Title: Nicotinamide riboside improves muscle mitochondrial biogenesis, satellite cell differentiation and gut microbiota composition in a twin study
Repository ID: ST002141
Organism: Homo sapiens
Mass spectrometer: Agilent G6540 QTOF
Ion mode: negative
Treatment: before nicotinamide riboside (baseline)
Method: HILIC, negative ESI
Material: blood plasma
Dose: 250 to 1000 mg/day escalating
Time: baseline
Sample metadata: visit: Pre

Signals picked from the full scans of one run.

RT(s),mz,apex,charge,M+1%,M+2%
206,773.003,1.0e3,-,-,-
206,564.995,9.8e2,-,-,-
206,340.995,9.7e2,-,-,-
206,354.992,9.6e2,-,-,-
206,530.997,9.6e2,-,-,-
206,731.002,9.5e2,-,-,-
206,706.354,9.4e2,-,-,-
206,617.000,9.4e2,-,-,-
206,304.992,9.0e2,-,-,-
206,292.991,8.8e2,-,-,-
206,546.994,8.7e2,-,-,-
207,799.005,1.3e3,-,-,-
207,444.997,1.2e3,-,-,-
207,512.994,1.1e3,-,-,-
207,524.993,1.0e3,-,-,-
207,406.994,1.0e3,-,-,-
207,456.994,9.8e2,-,-,-
207,346.991,9.6e2,-,-,-
207,442.989,9.5e2,-,-,-
207,775.006,9.3e2,-,-,-
207,404.995,9.3e2,-,-,-
207,398.995,9.1e2,-,-,-
207,641.000,9.0e2,-,-,-
207,683.005,8.6e2,-,-,-
207,675.008,8.6e2,-,-,-
207,412.998,8.0e2,-,-,-
207,708.352,7.9e2,-,-,-
207,465.000,1.2e3,-,-,-
207,482.997,1.2e3,-,-,-
207,516.998,1.2e3,-,-,-
207,438.999,1.2e3,-,-,-
207,362.991,1.1e3,-,-,-
207,699.002,1.1e3,-,-,-
207,618.998,9.7e2,-,-,-
207,284.996,9.7e2,-,-,-
207,506.995,9.7e2,-,-,-
207,733.007,9.6e2,-,-,-
207,534.999,9.3e2,-,-,-
207,803.002,9.1e2,-,-,-
207,739.000,8.8e2,-,-,-
207,328.993,8.5e2,-,-,-
207,797.009,8.4e2,-,-,-
207,734.997,8.3e2,-,-,-
207,645.006,8.3e2,1,57,-
207,669.007,8.2e2,-,-,-
207,537.004,8.2e2,-,-,-
208,298.996,1.2e3,-,-,-
208,450.997,1.1e3,-,-,-
208,476.999,1.1e3,-,-,-
208,590.999,1.0e3,-,-,-
208,424.997,1.0e3,-,-,-
208,554.997,1.0e3,-,-,-
208,599.002,1.0e3,-,-,-
208,533.001,9.9e2,-,-,-
208,322.995,9.6e2,-,-,-
208,709.006,9.3e2,-,-,-
208,432.994,9.2e2,-,-,-
208,378.993,8.5e2,-,-,-
208,461.002,8.2e2,-,-,-
208,274.993,8.1e2,-,-,-
208,426.985,1.1e3,-,-,-
208,415.000,1.0e3,-,-,-
208,589.001,9.8e2,-,-,-
208,831.006,8.8e2,-,-,-
208,665.000,8.8e2,-,-,-
208,715.001,8.7e2,-,-,-
208,648.998,8.7e2,-,-,-
208,697.003,8.0e2,-,-,-
209,508.990,1.1e3,-,-,-
209,542.995,9.8e2,-,-,-
209,532.996,9.8e2,-,-,-
209,609.005,8.8e2,-,-,-
209,703.006,8.7e2,-,-,-
209,727.004,8.4e2,-,-,-
209,677.002,8.3e2,-,-,-
210,645.000,1.2e3,-,-,-
210,687.008,1.1e3,-,-,-
210,352.989,1.1e3,-,-,-
210,655.000,9.5e2,-,-,-
210,680.999,9.1e2,-,-,-
210,608.994,9.0e2,-,-,-
210,783.006,8.7e2,-,-,-
210,500.994,1.1e3,-,-,-
210,669.004,1.0e3,-,-,-
210,422.995,1.0e3,-,-,-
210,485.001,1.0e3,-,-,-
210,478.996,9.9e2,-,-,-
210,282.996,8.5e2,-,-,-
211,420.994,1.3e3,-,-,-
211,611.003,1.0e3,-,-,-
211,302.995,1.0e3,-,-,-
211,565.001,8.9e2,-,-,-
211,843.004,8.5e2,-,-,-
211,822.999,8.5e2,-,-,-
211,885.007,8.4e2,-,-,-
211,306.997,1.1e3,-,-,-
211,569.000,1.0e3,-,-,-
211,582.997,8.9e2,-,-,-
211,827.016,8.6e2,-,-,-
211,628.997,8.1e2,-,-,-
211,707.011,8.0e2,-,-,-
212,297.000,1.2e3,-,-,-
212,392.988,1.1e3,-,-,-
212,449.000,1.0e3,-,-,-
212,659.004,1.0e3,-,-,-
212,474.992,1.0e3,-,-,-
212,627.005,9.3e2,-,-,-
212,527.001,9.2e2,-,-,-
212,605.003,9.1e2,-,-,-
212,288.995,8.1e2,-,-,-
212,675.008,8.1e2,-,-,-
213,428.996,1.2e3,-,-,-
213,647.000,1.2e3,-,-,-
213,344.989,1.1e3,-,-,-
213,286.992,9.8e2,-,-,-
213,294.983,9.1e2,-,-,-
213,695.001,1.1e3,-,-,-
213,633.000,9.7e2,-,-,-
213,250.988,8.9e2,-,-,-
213,328.995,8.9e2,-,-,-
214,340.997,1.2e3,-,-,-
214,394.992,1.0e3,-,-,-
214,679.003,9.7e2,-,-,-
214,515.000,9.2e2,-,-,-
214,399.005,9.1e2,-,-,-
214,781.002,9.0e2,-,-,-
214,585.002,8.7e2,-,-,-
214,712.998,8.7e2,-,-,-
214,729.006,8.4e2,-,-,-
214,366.996,1.1e3,-,-,-
214,348.992,9.7e2,-,-,-
214,581.004,9.0e2,-,-,-
214,320.996,8.4e2,-,-,-
214,256.987,8.0e2,-,-,-
214,670.994,8.0e2,-,-,-
215,354.987,1.0e3,-,-,-
215,420.996,1.0e3,-,-,-
215,430.993,9.5e2,-,-,-
215,672.995,9.0e2,-,-,-
215,829.003,8.5e2,-,-,-
216,418.990,1.0e3,-,-,-
216,752.998,1.0e3,-,-,-
216,725.004,9.9e2,-,-,-
216,625.002,9.9e2,-,-,-
216,705.005,9.0e2,-,-,-
216,548.994,8.0e2,-,-,-
216,124.991,1.2e3,-,-,-
216,228.991,1.2e3,-,-,-
216,566.999,1.1e3,-,-,-
216,380.996,9.5e2,-,-,-
216,531.004,9.0e2,-,-,-
216,835.007,8.3e2,-,-,-
216,819.006,8.2e2,-,-,-
217,410.996,1.1e3,-,-,-
217,635.000,9.5e2,-,-,-
218,537.005,1.2e3,-,-,-
218,651.000,1.1e3,-,-,-
218,693.002,1.1e3,-,-,-
218,580.996,1.0e3,-,-,-
218,414.995,9.7e2,-,-,-
218,524.998,9.6e2,-,-,-
218,442.991,8.9e2,-,-,-
218,376.990,1.2e3,-,-,-
218,424.993,1.2e3,-,-,-
218,404.995,1.1e3,-,-,-
218,372.994,1.0e3,-,-,-
218,568.999,9.9e2,-,-,-
218,801.012,9.4e2,-,-,-
218,336.995,9.2e2,-,-,-
219,637.001,1.1e3,-,-,-
219,528.995,1.0e3,-,-,-
219,338.994,1.0e3,-,-,-
219,723.001,1.0e3,-,-,-
219,527.001,9.8e2,-,-,-
219,292.988,9.1e2,-,-,-
219,468.994,1.3e3,-,-,-
219,474.995,1.2e3,-,-,-
219,606.997,9.0e2,-,-,-
219,534.998,8.1e2,-,-,-
220,403.000,1.0e3,-,-,-
220,634.999,8.7e2,-,-,-
220,530.997,8.7e2,-,-,-
220,437.000,8.4e2,-,-,-
220,763.002,8.0e2,-,-,-
221,462.997,1.2e3,-,-,-
221,466.996,1.1e3,-,-,-
221,250.994,1.1e3,-,-,-
221,574.994,1.1e3,-,-,-
221,614.996,9.7e2,-,-,-
221,352.990,9.5e2,-,-,-
221,711.000,9.2e2,-,-,-
221,704.996,9.1e2,-,-,-
221,729.000,8.9e2,-,-,-
221,362.994,8.5e2,-,-,-
221,671.001,8.0e2,-,-,-
221,488.997,8.9e2,-,-,-
221,732.996,8.6e2,-,-,-
222,274.994,1.2e3,-,-,-
222,432.996,1.2e3,-,-,-
222,629.003,9.5e2,-,-,-
222,623.000,9.3e2,-,-,-
222,162.840,7.9e2,-,-,-
222,540.996,1.1e3,-,-,-
222,318.986,1.1e3,-,-,-
222,262.994,1.0e3,-,-,-
222,392.992,9.0e2,-,-,-
223,561.001,1.0e3,-,-,-
223,875.005,8.3e2,-,-,-
224,562.998,1.1e3,-,-,-
224,476.990,1.0e3,-,-,-
224,556.998,9.4e2,-,-,-
224,737.002,9.0e2,-,-,-
224,446.992,9.0e2,-,-,-
224,631.003,8.4e2,-,-,-
224,495.001,8.4e2,-,-,-
224,615.003,1.1e3,-,-,-
224,438.991,1.1e3,-,-,-
224,322.993,1.0e3,-,-,-
224,478.994,1.0e3,-,-,-
224,742.999,8.8e2,-,-,-
224,508.997,8.8e2,-,-,-
224,769.002,8.3e2,-,-,-
225,450.994,1.2e3,-,-,-
225,602.996,1.0e3,-,-,-
225,526.993,9.4e2,-,-,-
225,348.998,9.3e2,-,-,-
225,406.999,8.9e2,-,-,-
225,817.004,8.4e2,-,-,-
225,288.992,8.1e2,-,-,-
225,576.997,1.0e3,-,-,-
225,366.994,1.0e3,-,-,-
225,492.998,9.3e2,-,-,-
225,719.003,9.1e2,-,-,-
225,847.003,8.2e2,-,-,-
226,291.005,1.2e3,-,-,-
226,536.999,1.1e3,-,-,-
226,403.000,1.1e3,-,-,-
226,428.987,1.1e3,-,-,-
226,547.001,1.1e3,-,-,-
226,438.996,1.0e3,-,-,-
226,716.999,9.8e2,-,-,-
226,610.999,8.9e2,-,-,-
226,620.988,8.4e2,-,-,-
226,745.000,8.3e2,-,-,-
227,522.998,1.2e3,-,-,-
227,372.994,1.2e3,-,-,-
227,396.994,1.2e3,-,-,-
227,658.996,1.1e3,-,-,-
227,414.997,9.7e2,-,-,-
227,627.005,9.1e2,-,-,-
227,590.992,9.0e2,-,-,-
227,868.999,8.8e2,-,-,-
227,252.992,8.5e2,-,-,-
227,512.992,7.9e2,-,-,-
227,332.995,1.1e3,-,-,-
227,448.992,1.1e3,-,-,-
227,424.994,9.6e2,-,-,-
227,613.001,9.4e2,-,-,-
227,364.998,8.4e2,-,-,-
227,486.992,8.3e2,-,-,-
228,644.996,1.1e3,-,-,-
228,535.003,9.6e2,-,-,-
228,436.999,9.3e2,-,-,-
228,710.998,8.9e2,-,-,-
228,442.991,8.6e2,-,-,-
228,286.986,8.6e2,-,-,-
228,398.998,8.1e2,-,-,-
228,284.999,8.0e2,-,-,-
229,558.993,1.1e3,-,-,-
229,412.994,1.0e3,-,-,-
229,370.992,9.8e2,-,-,-
229,542.994,9.6e2,-,-,-
229,487.004,8.0e2,-,-,-
229,660.999,1.3e3,-,-,-
229,464.998,1.0e3,-,-,-
229,747.003,8.7e2,-,-,-
229,707.003,8.2e2,-,-,-
230,484.996,1.1e3,-,-,-
230,180.989,1.1e3,-,-,-
230,342.990,9.5e2,-,-,-
230,322.995,8.7e2,-,-,-
230,410.997,8.0e2,-,-,-
230,426.993,1.1e3,-,-,-
230,256.986,1.1e3,-,-,-
230,699.001,1.0e3,-,-,-
230,380.996,9.7e2,-,-,-
230,570.998,9.3e2,-,-,-
230,498.993,8.4e2,-,-,-
230,288.996,8.2e2,-,-,-
230,266.989,7.9e2,-,-,-
231,590.999,1.2e3,-,-,-
231,330.993,1.2e3,-,-,-
231,693.001,9.3e2,-,-,-
232,344.987,1.2e3,-,-,-
232,488.988,1.1e3,-,-,-
232,192.990,1.1e3,-,-,-
232,531.001,9.8e2,-,-,-
232,119.036,9.2e2,-,-,-
232,594.996,9.1e2,-,-,-
232,238.993,8.5e2,-,-,-
232,497.002,1.0e3,-,-,-
232,230.988,9.3e2,-,-,-
233,328.986,1.1e3,-,-,-
233,448.993,8.5e2,-,-,-
233,384.993,1.1e3,-,-,-
233,418.994,1.0e3,-,-,-
233,408.996,9.9e2,-,-,-
233,671.000,9.7e2,-,-,-
233,493.000,9.3e2,-,-,-
233,304.997,8.8e2,-,-,-
233,118.993,8.3e2,-,-,-
233,460.996,8.1e2,-,-,-
234,318.991,1.2e3,-,-,-
234,847.003,8.8e2,-,-,-
234,771.007,8.8e2,-,-,-
235,430.997,1.0e3,-,-,-
235,392.989,9.1e2,-,-,-
235,388.997,8.9e2,-,-,-
235,879.009,8.4e2,-,-,-
235,362.989,1.1e3,-,-,-
235,502.998,1.1e3,-,-,-
235,316.988,9.9e2,-,-,-
235,480.992,9.4e2,-,-,-
235,777.001,8.5e2,-,-,-
236,632.999,1.1e3,-,-,-
236,466.990,1.0e3,-,-,-
236,424.994,1.0e3,-,-,-
236,447.000,1.0e3,-,-,-
236,186.104,1.0e3,-,-,-
236,685.003,9.7e2,-,-,-
236,333.000,8.6e2,-,-,-
236,259.001,1.1e3,-,-,-
236,320.995,1.1e3,-,-,-
236,316.993,9.4e2,-,-,-
236,373.001,9.2e2,-,-,-
236,579.005,9.1e2,-,-,-
236,622.997,8.9e2,-,-,-
236,364.998,8.5e2,-,-,-
236,929.004,8.0e2,-,-,-
237,382.996,1.2e3,-,-,-
237,290.999,9.9e2,-,-,-
237,342.985,9.7e2,-,-,-
237,752.997,8.4e2,-,-,-
238,607.001,9.5e2,-,-,-
238,208.985,9.4e2,-,-,-
238,296.994,9.4e2,-,-,-
238,701.003,9.3e2,-,-,-
238,789.005,8.1e2,-,-,-
238,306.995,1.2e3,-,-,-
238,611.009,9.3e2,-,-,-
239,677.003,1.1e3,-,-,-
239,458.999,1.1e3,-,-,-
239,748.997,9.7e2,-,-,-
239,640.994,9.0e2,-,-,-
239,402.996,8.9e2,-,-,-
239,494.999,8.8e2,-,-,-
239,478.998,8.8e2,-,-,-
239,544.999,8.4e2,-,-,-
239,815.013,8.0e2,-,-,-
239,820.996,8.0e2,-,-,-
240,496.994,1.1e3,-,-,-
240,534.994,9.5e2,-,-,-
240,386.993,9.5e2,-,-,-
240,754.999,9.0e2,-,-,-
240,704.996,8.6e2,-,-,-
240,620.993,8.6e2,-,-,-
240,767.001,8.3e2,-,-,-
240,1005.013,8.0e2,-,-,-
240,482.997,1.2e3,-,-,-
240,854.997,8.9e2,-,-,-
240,781.003,8.6e2,-,-,-
240,609.000,8.5e2,-,-,-
241,584.998,1.1e3,-,-,-
241,487.000,1.1e3,-,-,-
241,731.004,1.0e3,-,-,-
241,530.996,9.4e2,-,-,-
241,340.996,9.2e2,-,-,-
241,170.945,8.5e2,-,-,-
241,508.996,8.3e2,-,-,-
241,370.996,8.2e2,-,-,-
241,542.993,8.1e2,-,-,-
241,401.000,1.0e3,-,-,-
241,528.999,9.5e2,-,-,-
241,687.000,9.0e2,-,-,-
241,590.997,8.9e2,-,-,-
241,665.003,8.8e2,-,-,-
241,284.997,8.2e2,-,-,-
242,322.993,1.1e3,-,-,-
242,681.002,1.0e3,-,-,-
242,463.000,1.0e3,-,-,-
242,675.004,1.0e3,-,-,-
242,634.998,9.9e2,-,-,-
242,346.992,9.5e2,-,-,-
242,853.006,9.1e2,-,-,-
242,640.999,8.9e2,-,-,-
242,716.998,8.5e2,-,-,-
242,727.002,7.9e2,-,-,-
243,582.997,1.1e3,-,-,-
243,597.001,1.1e3,-,-,-
243,617.001,1.0e3,-,-,-
